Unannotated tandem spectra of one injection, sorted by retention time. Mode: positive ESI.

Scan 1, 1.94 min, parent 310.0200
84.9598 / 100
240.0171 / 10
102.9700 / 10
258.0293 / 7
155.9940 / 6
120.0127 / 5
80.1002 / 5

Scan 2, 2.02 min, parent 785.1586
185.0421 / 100
294.0280 / 65
240.0174 / 50
312.0375 / 48
280.0127 / 47
254.0342 / 45
485.0504 / 43
270.0288 / 41
282.0271 / 37
272.0444 / 36
176.0320 / 32
429.0621 / 29
262.0020 / 27
277.9965 / 27
258.0278 / 26
412.0790 / 23
252.0175 / 19
268.0121 / 16
226.0382 / 10
288.0385 / 9
84.9599 / 9
224.0224 / 9
387.0505 / 9
352.0362 / 9
310.0219 / 9
228.0181 / 8
212.0233 / 8
503.0602 / 8

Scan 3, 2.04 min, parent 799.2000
426.1010 / 100
185.0422 / 70
231.0476 / 41
396.0903 / 15
203.0526 / 15
191.0553 / 11
246.0368 / 3

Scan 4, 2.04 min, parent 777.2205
194.0450 / 100
224.0556 / 92
166.0501 / 83
196.0606 / 56
212.0556 / 37
242.0660 / 22
181.0370 / 12
137.0474 / 5
153.0543 / 5
110.0601 / 4
123.0441 / 4
138.0550 / 4

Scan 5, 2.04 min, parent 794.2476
224.0556 / 100
196.0606 / 63
242.0660 / 55
194.0450 / 18
166.0501 / 15
212.0555 / 12
181.0371 / 10
153.0546 / 4
137.0473 / 3

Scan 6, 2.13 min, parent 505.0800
265.0847 / 100
462.2383 / 67
248.0531 / 54
419.1950 / 23
270.0279 / 17
153.1026 / 17
348.1231 / 16
119.0492 / 16
184.1441 / 15
202.1055 / 13
242.2092 / 12
280.0768 / 12
450.2397 / 12

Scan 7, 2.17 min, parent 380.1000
380.0956 / 100
349.0783 / 56
169.0478 / 40
141.0524 / 26
157.0473 / 26
97.0262 / 22
127.0367 / 21
185.0423 / 20
96.0184 / 19
186.0505 / 19
113.0209 / 17
201.0366 / 17
158.0551 / 16
95.0104 / 16
128.0445 / 9
125.0207 / 9
218.0410 / 8
170.0219 / 6
234.9372 / 6
156.0398 / 5
168.0392 / 5
245.1507 / 5
140.0461 / 5
107.0104 / 5
83.0105 / 5
350.0857 / 5
114.0286 / 5
110.8422 / 4

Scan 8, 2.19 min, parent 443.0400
84.9598 / 100
296.0071 / 60
277.9969 / 46
224.0229 / 34
240.0180 / 29
103.0390 / 28
258.0282 / 21
102.9703 / 18
242.0334 / 15
194.0126 / 14
268.0130 / 14
250.0028 / 11
212.0229 / 7
208.9993 / 5
185.0129 / 4
120.9806 / 4
206.0105 / 3

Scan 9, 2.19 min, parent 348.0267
209.9851 / 100
255.9900 / 52
239.9953 / 47
181.9897 / 38
265.9746 / 38
221.9849 / 28
307.0013 / 23
212.9853 / 21
237.9809 / 21
151.9795 / 21
212.0000 / 19
325.0107 / 12
225.9794 / 11
283.9843 / 6
205.0062 / 5
213.9817 / 4
230.9947 / 4
164.0347 / 4
95.0491 / 4
90.9477 / 3
128.9639 / 3
123.0448 / 3
220.2157 / 3

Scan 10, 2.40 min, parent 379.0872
169.0473 / 100
141.0522 / 64
97.0260 / 60
113.0209 / 50
95.0104 / 48
96.0182 / 45
157.0474 / 44
127.0367 / 35
125.0210 / 30
128.0445 / 22
379.0887 / 21
83.0106 / 18
139.0366 / 17
216.0271 / 12
114.0286 / 11
151.0365 / 9
186.0503 / 9
156.0391 / 8
158.0555 / 8
111.0416 / 7
155.0316 / 7
185.0418 / 6
110.0337 / 6
168.0393 / 6
123.0420 / 6
79.0156 / 6
107.0106 / 6
112.0133 / 6

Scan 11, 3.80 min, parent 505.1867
133.0647 / 100
295.0942 / 20
175.0386 / 18
157.0650 / 10
137.0594 / 10
131.0492 / 8
307.0953 / 8
187.0749 / 7
247.0749 / 7
389.1870 / 6
163.0753 / 6
304.6670 / 5
390.3724 / 5
457.2437 / 5
497.3479 / 5

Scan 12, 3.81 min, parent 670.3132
325.1066 / 100
462.1916 / 73
351.0868 / 47
307.0946 / 44
293.0807 / 36
265.0871 / 12
201.0543 / 11
121.0647 / 9
423.6995 / 7
249.0231 / 6
168.0313 / 6

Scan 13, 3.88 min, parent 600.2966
453.2422 / 100
282.1525 / 19
350.2144 / 13
384.1701 / 12
368.2248 / 5
270.1034 / 5
525.2651 / 5
242.1203 / 5
344.1413 / 5
168.0842 / 4
224.1106 / 4
333.1878 / 4
93.0697 / 3

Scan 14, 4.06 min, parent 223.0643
223.0640 / 100
178.0497 / 19
183.1620 / 16
133.1494 / 14

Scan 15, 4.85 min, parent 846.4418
119.0855 / 100
135.0804 / 28
415.2116 / 19
281.1381 / 5
107.0856 / 5

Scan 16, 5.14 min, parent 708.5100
495.2655 / 100
607.3913 / 57
439.2032 / 51
551.3294 / 51
663.4553 / 39
383.1408 / 18
327.0764 / 11
622.9252 / 3
425.7948 / 3
137.8362 / 3

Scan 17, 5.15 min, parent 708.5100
495.2657 / 100
607.3914 / 51
551.3276 / 43
439.2031 / 40
663.4559 / 33
383.1422 / 26
327.0780 / 10
85.8788 / 3

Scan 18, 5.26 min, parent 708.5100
495.2660 / 100
551.3286 / 58
607.3903 / 57
439.2029 / 55
663.4526 / 44
383.1415 / 30
327.0772 / 14

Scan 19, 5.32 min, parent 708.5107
495.2658 / 100
551.3276 / 51
607.3911 / 51
439.2030 / 47
663.4535 / 41
383.1406 / 24
327.0775 / 9

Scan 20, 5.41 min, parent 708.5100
495.2657 / 100
551.3279 / 59
607.3909 / 58
439.2037 / 53
663.4538 / 45
383.1412 / 31
327.0778 / 12

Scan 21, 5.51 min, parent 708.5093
495.2658 / 100
607.3918 / 63
551.3284 / 56
439.2032 / 54
663.4552 / 45
383.1407 / 25
327.0782 / 12
184.0732 / 8

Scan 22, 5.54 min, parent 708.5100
495.2664 / 100
607.3924 / 63
439.2037 / 53
551.3282 / 53
663.4546 / 45
383.1409 / 30
327.0784 / 12
184.0727 / 7
495.3398 / 3

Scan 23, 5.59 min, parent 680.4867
495.2657 / 100
439.2033 / 56
551.3282 / 53
607.3918 / 51
663.4543 / 35
383.1411 / 30
327.0782 / 13

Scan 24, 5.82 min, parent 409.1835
172.1155 / 100
116.0528 / 72
204.0876 / 22
89.0418 / 4

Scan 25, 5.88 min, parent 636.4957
335.1964 / 100
317.1858 / 62
289.1907 / 53
262.1799 / 18
205.1697 / 11
87.0441 / 8
219.1490 / 7
271.1801 / 4
244.1700 / 4

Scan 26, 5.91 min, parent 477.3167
477.3141 / 100
171.0650 / 39
365.1902 / 22
153.0550 / 9
186.9436 / 5
178.8625 / 4
236.0847 / 4
310.9635 / 4
308.9462 / 3
96.8920 / 3

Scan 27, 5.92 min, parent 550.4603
219.1857 / 100
263.1747 / 39
104.9744 / 19
362.0738 / 19
196.7985 / 18
94.1048 / 18

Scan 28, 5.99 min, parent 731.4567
731.4604 / 100
602.5234 / 25
156.9636 / 15
475.2190 / 13
301.2102 / 7
528.8573 / 4
81.0701 / 3
175.1893 / 3

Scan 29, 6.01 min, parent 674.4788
239.0915 / 100
257.1017 / 44
193.0861 / 31
221.0806 / 20
211.0968 / 12
313.1640 / 12
294.1325 / 10
335.2185 / 4
355.1777 / 3

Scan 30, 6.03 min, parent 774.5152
774.5150 / 100
334.1638 / 15
288.1578 / 13
714.4920 / 8
297.1324 / 8
242.1538 / 7
260.1648 / 7
542.3441 / 6
654.4729 / 5
270.1479 / 4
309.9314 / 3
338.0904 / 3
94.9553 / 3

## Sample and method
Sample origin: Zea mays
MS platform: Q-Exactive
Preparation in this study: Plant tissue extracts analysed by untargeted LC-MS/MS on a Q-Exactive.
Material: root
Time: time point T4
Treatment: uninoculated control
Data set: Corn Time Laps II
